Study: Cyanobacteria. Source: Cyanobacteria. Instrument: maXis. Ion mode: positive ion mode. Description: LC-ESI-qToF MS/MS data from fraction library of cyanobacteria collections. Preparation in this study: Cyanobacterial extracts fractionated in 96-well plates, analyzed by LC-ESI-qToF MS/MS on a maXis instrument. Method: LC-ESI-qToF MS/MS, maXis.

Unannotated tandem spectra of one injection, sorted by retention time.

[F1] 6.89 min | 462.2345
462.2368  100
219.0987  10
255.2684  7
142.0582  7
162.0651  7
125.0548  6
247.0857  6
339.1922  6
149.0915  6
173.1305  6
211.0702  6
419.3185  6
192.1106  6
212.0661  6
337.2412  6
440.1614  6
383.2059  5
450.1431  5
460.3520  5
217.0689  5
329.2408  5
335.0262  5
177.0997  5
251.1858  5
119.0457  5
435.1648  5
419.1758  4
460.1769  4
196.1677  4
377.1902  4
250.1774  4
395.2487  4
445.1278  4
121.0257  4
228.0484  4
229.0685  4

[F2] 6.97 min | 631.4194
319.2227  100
320.2262  38
337.2382  18
571.9687  10
351.2026  9
359.3018  9
565.8257  9
498.1920  8
291.1577  8
321.2135  8
213.1253  8
229.0896  8
228.9329  8
366.0486  8
263.1733  7
371.2113  7
253.1485  7
358.1219  7
365.2836  7
449.1904  7
351.0833  7
450.1938  7
547.9826  7
279.2228  7
339.1519  7
629.2723  6
335.1793  6
365.1467  6
563.2720  6
628.3882  6
149.0939  6
417.0107  6
433.0375  6
558.0362  6
582.2054  6
175.0339  5

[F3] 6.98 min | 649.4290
337.2357  100
207.1002  35
338.2397  25
208.1000  11
353.2006  11
235.1303  9
339.2353  7
247.0861  7
335.1891  6
455.1610  5
371.2155  5
336.1894  5
378.3008  4
218.1582  4
511.3025  4
337.1645  4
141.0920  3
189.1619  3
319.2229  3
369.1659  3
357.1658  3
167.1131  3
349.1839  3
372.2013  3

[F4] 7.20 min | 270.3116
270.3139  100
137.1271  12
241.8518  12
268.2640  11
230.9278  11
131.0818  10
249.0861  10
202.9945  10
224.2117  10
113.1317  9
225.8625  9
164.1189  9
181.8645  9
220.1322  9
156.0534  9
203.0371  9
253.0282  9
267.2284  9
201.0454  8
139.1131  8
183.1120  8
229.0780  8
268.2216  8
155.1076  7
221.0102  7
242.9270  7
246.0266  7

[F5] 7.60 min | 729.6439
376.3173  100
377.3225  14
375.2562  12
177.1101  11
226.9466  10
375.2986  10
219.0586  9
458.7943  8
727.5596  8
525.8008  8
171.0234  8
371.3108  8
256.8479  7
392.3021  7
158.9609  7
727.4255  7
664.4600  5

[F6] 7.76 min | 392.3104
392.3128  100
221.1748  39
374.3022  25
250.1778  18
220.1651  10
222.1786  7
375.3113  7
262.1740  5
236.1632  5
150.0894  5
192.1372  5
177.1228  4
290.2068  4
178.1198  3
165.1140  3
164.1051  3
251.1813  3
277.2000  3
238.1832  3
264.1951  3
390.3331  3
234.1839  2
276.1946  2
258.9639  2
237.1600  2
309.2710  2
109.0141  2
124.0379  2
262.2154  2
250.2389  2
163.1691  2
150.0237  2
192.0939  2
349.8795  2
364.1811  2
347.1819  2

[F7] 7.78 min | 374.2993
374.2996  100
209.0793  7
135.1136  7
357.6807  7
372.3158  7
226.9492  6
304.9003  6
335.2806  6
371.2719  6
335.3171  5
372.1594  5
219.0288  5

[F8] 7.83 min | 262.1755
262.1768  100
260.2787  7
159.1190  6
185.0697  6
259.1336  5
151.0248  5
224.9181  5
196.0644  5
233.0466  5
147.1221  5
251.0815  5
176.0574  4
135.0513  4
260.1406  4
202.0455  4
200.9070  4
210.9861  4
224.1337  4
241.1247  4
219.8546  3

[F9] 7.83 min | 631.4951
262.1775  100
392.3127  38
263.1819  18
393.3170  10
263.1261  7
226.9494  5
261.1462  5

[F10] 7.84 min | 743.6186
374.3014  100
375.3062  42
392.3165  15
376.3182  13
262.1810  6
640.8170  6
716.6326  5
375.2465  5
263.1847  5
347.1780  5
202.1417  4
336.3314  4
678.4516  4
324.0819  4
325.2690  4
698.6788  4
377.3161  4
693.4015  4
97.0646  4
136.0732  4
374.8243  4
377.6851  4
612.2356  4
317.1043  4
496.8331  4
610.0480  4
390.2664  4
390.3136  4
151.1300  3
374.1926  3
694.7753  3
374.2379  3
323.1868  3
353.3203  3
379.2416  3
376.2321  3

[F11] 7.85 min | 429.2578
429.2607  100
226.9568  11
317.1322  9
129.0522  8
149.0985  8
161.1412  8
189.0137  7
209.1886  7
284.1594  7
339.7268  7
249.9156  7
312.8122  6
399.2345  6
290.1255  6
347.2629  6
158.9707  6
171.0621  6
181.0999  6
409.3060  6
194.9454  5
290.9228  5
383.2322  5
392.3408  5
270.1935  5
427.2697  5
301.1376  5
311.2916  5

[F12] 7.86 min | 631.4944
262.1767  100
392.3116  39
263.1779  14
393.3195  12
263.1241  6
136.0707  4
365.2599  4
220.9368  4
226.9481  4
628.4417  4
258.2785  4
236.1651  4
280.0809  4
277.1772  4
262.0764  4
594.3303  4
394.3154  4
448.1426  4
260.8855  4
220.9594  3
507.2633  3
376.2972  3
301.1411  3
163.1586  3
261.1396  3
261.1814  3
424.9098  3

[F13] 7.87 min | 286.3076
286.3104  100
220.9385  12
251.1036  7
284.2917  6
277.8673  5
246.0546  5
206.2000  5
206.8837  5
221.1906  5
100.0760  5
267.2690  5
123.1191  5
174.0272  5
229.0322  4
187.0843  4
267.1534  4
211.2030  4
217.1098  4

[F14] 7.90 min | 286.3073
286.3109  100
220.9335  11
231.1004  7
157.1245  7
246.0892  7
255.2366  7
265.1762  7
242.0779  7
284.7140  6
220.9718  6
216.0848  6
284.1702  6
198.1016  6
284.3329  5
235.1634  5
196.9128  5
279.1460  5
284.2896  5

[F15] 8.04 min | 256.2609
256.2633  100
244.1445  8
102.0952  7
159.0990  7
217.0307  6
97.0960  5
173.1618  5
234.0566  5
214.9189  5
116.1041  5
212.2312  5
237.1851  5
250.9334  5
200.0560  5
235.9361  5
142.1222  5
240.8900  4
109.0994  4
124.0064  4
218.9375  4

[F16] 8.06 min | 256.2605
256.2625  100
172.1759  4
216.9299  4
193.0082  4
151.1053  3
214.0328  3
188.0300  3
219.2119  3
99.9945  3
221.1848  3
95.0768  3
102.0912  3
230.8885  3
185.0157  3
239.2064  3
197.0384  3
254.2517  2

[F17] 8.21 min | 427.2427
427.2464  100
226.9529  15
382.8355  10
326.8504  8
417.9497  7
407.2324  7
287.1908  6
394.2597  6
315.1196  6
329.1642  6
424.8013  6
354.3275  6
189.0167  6
385.1717  6
411.3557  6
220.9361  5
379.2339  5
251.1635  5
418.8535  5
425.3510  5
371.1726  5
352.0869  5
250.9932  5
333.8871  4
365.3137  4
288.9204  4
301.1421  4

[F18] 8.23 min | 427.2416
427.2456  100
288.9214  17
315.1249  9
226.9438  8
400.6763  7
308.2359  6
296.3322  6
425.2879  6
147.1102  6
386.8770  5
415.1594  5
342.8603  5
350.8073  5
350.8968  5
174.1349  5
424.2562  5
400.0909  5
220.9303  5
219.1736  5
299.2657  5
223.1547  4
403.1542  4
301.1417  4
364.8653  4
394.2758  4
236.1288  4
409.3200  4
386.1023  4

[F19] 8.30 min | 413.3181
413.3208  100
303.1620  8
140.0771  7
191.1819  7
220.9331  7
134.1023  6
349.2394  6
411.3350  6
411.2594  5
135.0536  5
332.1541  5
411.1162  5
381.3260  5
292.1534  5
347.2523  5
233.1135  4
266.8997  4
359.2525  4
371.4449  4
377.3193  4
293.2431  4
349.4254  4

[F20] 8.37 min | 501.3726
501.3755  100
226.9499  34
431.9157  9
432.6689  9
487.3410  9
129.0570  7
384.1532  7
442.3396  7
499.2632  7
362.8303  6
455.8363  6
433.1865  6
377.1750  6
404.9185  6
431.8578  6
435.1813  5
158.9610  5
422.3152  5
287.3023  5
437.1308  5
400.8038  5
430.6674  5
499.3445  4

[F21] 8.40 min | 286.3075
286.3100  100
243.2311  33
284.2917  19
244.2362  15
268.3029  14
220.9307  14
226.1226  12
103.0728  9
236.0674  9
158.9684  8
207.1385  8
254.1245  8
282.2873  8
101.0560  8
109.0993  7
263.1862  7
195.0818  7
113.1316  7
249.2556  7
160.1349  7
221.1642  7
261.9543  6
284.0557  6
149.1327  6
245.0128  6
253.0976  6
261.2396  6
225.2166  6

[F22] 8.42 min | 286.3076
286.3107  100
284.2943  43
284.3310  20
244.2283  10
243.2300  10
263.9100  9
214.2160  9
254.0801  9
116.1234  8
123.1124  8
243.1254  7
268.2931  7
158.9583  7
79.9619  6
240.9146  6
247.0326  6
109.0993  6
220.9346  5

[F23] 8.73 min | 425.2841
425.2866  100
288.9167  8
307.2721  7
218.9290  6
101.0001  6
383.2135  6
423.1660  6
345.1896  5
220.9305  5
361.2888  5
268.9033  5
382.2206  5
423.2891  5
423.3874  5
423.2444  5
165.1659  5
372.2088  5
151.8429  4
375.1444  4
145.0222  4
409.3158  4
289.0287  4
382.2785  4
338.9171  4
406.2652  4
224.9361  4
362.2201  4
163.1462  4
226.9406  4
247.2393  4
283.7105  4
313.2318  4
422.1515  4
423.3178  4
215.1786  4
238.9478  4

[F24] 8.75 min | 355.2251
355.2293  100
331.2981  14
335.3014  13
353.2928  13
313.2972  12
135.1160  12
133.0993  11
220.9310  11
224.9360  11
95.0883  11
112.8798  10
323.1367  9
123.1169  9
165.1684  9
233.1834  9
131.0840  9
314.2947  8
127.0905  8
312.2250  8
333.2977  8
338.3456  8
101.0460  8
140.8154  8
313.1577  7
143.9025  7
353.1819  6
244.9194  6
353.2602  5

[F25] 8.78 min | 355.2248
355.2276  100
331.3024  19
288.9235  16
353.3054  10
335.3021  9
332.3060  8
95.0863  8
129.0703  7
220.9327  7
353.2488  7
313.2974  6
316.9621  6
99.0590  6
247.0855  5
295.2707  5
165.0607  5
216.9247  5
123.1145  5
319.3016  5
320.3018  5
350.3072  5
353.2226  4
315.9000  4
336.2835  4

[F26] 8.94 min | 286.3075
286.3106  100
220.9328  24
284.2972  12
195.1067  8
131.1089  8
267.2149  8
268.0648  8
124.0860  7
199.9206  7
222.9086  7
284.3441  7
103.0707  6
238.0008  6
268.2733  6

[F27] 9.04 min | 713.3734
713.3777  100
583.2434  46
584.2454  33
585.2427  26
547.2716  17
301.2080  16
208.1049  12
207.1011  12
471.1511  10
586.2473  10
131.0110  9
270.0957  9
474.1529  8
151.1520  8
491.2403  8
611.2677  8
576.3223  7
229.0773  7
396.1549  7
345.1034  7
306.1321  6
343.1133  6
599.2614  6
477.2393  6
635.3920  6
249.1079  6
367.0923  6
372.1041  6
489.2273  6
577.2974  6
235.0838  6
475.2457  6
501.2303  6
519.2762  6
548.2640  6
344.1050  5

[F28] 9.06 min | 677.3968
677.4008  100
435.1787  9
306.1277  8
477.2162  8
491.2385  7
336.1407  6
580.4439  5
436.1853  5
575.2974  5
363.1583  5
307.1345  5
341.2184  5
551.2953  5
659.3956  4
551.3353  4
413.8451  4
291.1270  4
149.0671  4
554.2153  4
346.2184  4
279.1362  4
668.9310  4
349.1449  4
364.1507  4
534.2753  4
187.1715  3
272.9854  3
523.2618  3
567.5359  3
657.3732  3
675.3836  3
413.3484  3
533.2801  3
511.3292  3
603.3436  3
191.1104  3

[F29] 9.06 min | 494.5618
494.5655  100
351.2174  9
356.2823  8
378.8040  8
490.7476  8
363.2967  7
492.3317  7
243.0849  7
431.1837  7
491.3201  7
492.2964  7
177.1260  6
242.2914  6
338.1957  6
266.2661  6
270.3184  6
271.3305  6
492.6939  6
290.1532  5
253.1864  5
198.0734  5
486.1201  5
324.3473  5
381.1862  5
331.2136  4

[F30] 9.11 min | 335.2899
335.2923  100
331.2151  27
313.2594  13
291.1027  12
333.1542  11
333.2303  10
303.2386  10
171.0699  9
276.7102  9
303.2135  9
312.7418  9
267.1074  9
333.3336  8
295.2912  8
275.2586  8
313.3334  8
285.7284  8
313.2031  7
314.2184  7
109.0929  6
235.0346  6
333.2827  6
333.1872  6
295.1902  5

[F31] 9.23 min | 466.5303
466.5330  100
240.2724  9
195.0963  8
392.3650  8
194.9012  7
311.1603  7
399.1833  7
222.9464  6
463.4527  6
265.9575  6
396.9873  5
369.2807  5

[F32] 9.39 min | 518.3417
518.3453  100
276.0868  28
515.3497  22
221.0667  16
208.0602  15
158.9608  13
226.9593  12
186.0714  9
223.0830  9
222.1594  9
318.1399  8
381.2947  8
422.7115  8
141.1438  8
226.0058  8
135.0281  8
166.0443  8
291.9152  7
447.3260  7
200.9633  7
206.1199  7
516.3598  7
331.1893  7
486.3303  7
359.2070  7
441.3057  7
477.2218  7
277.0946  7
315.2214  7
476.0225  7
163.1054  6
187.0815  6
206.0427  6
274.0681  6
495.2238  6
500.3327  6

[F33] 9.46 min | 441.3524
441.3544  100
262.9084  7
226.9552  7
341.2400  5
439.3170  5
272.1733  5
421.3538  5
149.0912  5
135.0789  5
373.1689  5
306.8918  4
257.1954  4
371.1646  4
385.2455  4

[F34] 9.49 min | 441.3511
441.3550  100
369.3081  17
158.9635  13
145.1038  10
431.0476  10
439.2683  9
372.3127  9
406.2173  9
240.8994  9
404.7264  9
217.1598  8
312.9784  8
399.3190  7
421.3547  7

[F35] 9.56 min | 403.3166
403.3167  100
383.3319  23
401.3398  20
238.7291  7
183.1252  6
217.1653  6
313.3019  6
384.3329  6
326.8141  6
175.1131  6
157.0985  6
171.1221  6
229.1615  5
188.1610  5
360.8894  5
370.2925  5
159.1135  5
271.2121  5
369.8084  5
401.2723  5
160.1172  5
187.1494  5
246.8573  5
268.9323  5
149.1010  4
400.3012  4
215.1812  4
315.2319  4
239.1866  4
271.2458  4
345.1633  4
193.1974  4
287.2704  4
342.8855  4
338.3087  4
386.2776  4

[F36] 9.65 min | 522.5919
522.5971  100
520.5823  6
184.8891  6
272.2094  5
386.8645  4
270.3257  4
520.3130  4
455.2281  4
315.2213  3
346.2253  3
419.3094  3
442.3178  3
286.1020  3
480.4968  3
351.1721  3
437.3256  3
341.2437  3
369.0662  3
477.3041  3
149.0426  3
318.8644  3
353.3312  3
451.1900  3
456.8389  3
520.5283  3
317.8930  3
520.0417  3

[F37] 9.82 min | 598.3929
598.3960  100
596.4157  16
235.1358  9
298.8698  9
308.2219  8
464.2933  8
197.9670  8
390.8489  8
566.3844  8
240.0660  8
226.9495  7
377.2136  7
521.3923  7
587.4332  7
346.8001  7
347.7831  7
311.2905  7
482.8302  6
375.2370  6
430.9070  6
555.4578  6
285.1002  6
339.2214  6
385.3438  6
595.3606  6
596.3594  5

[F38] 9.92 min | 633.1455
633.1443  100
226.9489  47
430.9117  26
362.9257  22
311.2602  18
631.4371  18
598.4162  11
230.9271  10
561.9626  10
158.9638  9
222.1561  9
498.9193  9
231.1113  9
301.2133  9
598.9045  8
363.2464  8
431.9144  8
479.2405  8
458.9722  7
348.3093  7
585.4593  7
162.0165  7
535.2385  7
569.3803  6

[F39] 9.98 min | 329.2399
329.2428  100
327.3457  18
286.2794  11
327.2460  10
123.1190  7
269.1444  7
326.3517  7
290.8821  6
263.1182  6
264.1491  6
313.9045  6
287.2917  5
285.2792  5
267.2702  5
138.1379  5

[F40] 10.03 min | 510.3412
510.3437  100
508.5483  81
508.5762  49
508.5688  40
463.3135  16
226.9539  15
421.0075  11
507.8651  10
508.6772  10
270.3183  10
397.2458  10
306.8976  10
442.8649  9
507.2934  9
177.0545  8
507.4391  8
215.1406  8
284.2907  8
398.2297  8
507.9637  8
458.4107  8
499.8635  8
253.0851  8
426.8029  8
492.5525  8
329.2388  7
402.9063  7
423.2932  7
373.1963  7
499.3519  7
508.7615  7
441.2141  7
445.2442  7
463.0545  7
262.8636  6
398.8893  6
